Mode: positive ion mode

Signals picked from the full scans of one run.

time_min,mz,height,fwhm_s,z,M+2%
4.90,506.277,4.2e3,3,1,-
4.90,529.295,4.2e3,3,1,-
4.90,485.222,3.1e3,3,-,-
4.90,635.217,2.9e3,3,-,-
4.91,265.150,9.7e3,3,2,-
4.91,256.263,3.1e3,3,-,-
4.92,257.975,5.2e3,2,-,-
4.92,386.343,3.4e3,3,1,-
4.95,272.933,1.1e4,4,-,-
4.95,318.297,4.9e3,3,-,-
4.95,185.114,4.3e3,5,-,-
4.95,128.951,1.9e4,263,-,-
4.97,344.217,3.1e3,2,-,-
4.98,245.077,6.3e3,2,-,-
4.98,149.022,3.2e3,2,-,-
4.99,367.246,3.3e3,4,-,-
4.99,288.291,7.1e3,4,1,-
4.99,358.228,4.0e3,3,-,-
5.00,385.306,1.0e4,3,1,-
5.01,463.195,5.1e3,3,-,-
5.01,257.975,5.0e3,5,-,-
5.01,244.638,3.0e3,3,-,-
5.01,88.953,1.9e4,2,-,-
5.01,318.877,1.3e4,1,-,-
5.01,316.054,1.2e4,1,-,-
5.01,273.955,1.2e4,18,-,-
5.01,280.096,8.9e3,1,-,-
5.01,192.942,4.1e3,1,-,-
5.01,375.212,3.2e3,2,-,-
5.01,77.038,3.2e3,1,-,-
5.02,167.012,2.2e4,198,-,-
5.02,488.267,8.8e3,3,1,-
5.02,432.308,6.4e3,3,1,-
5.02,472.301,6.3e3,3,1,-
5.02,282.903,4.6e3,47,-,-
5.05,272.257,6.5e3,2,-,-
5.05,254.246,4.2e3,3,-,-
5.06,313.178,7.3e3,3,1,-
5.06,260.238,4.8e3,3,-,-
5.07,96.960,3.0e3,187,-,-
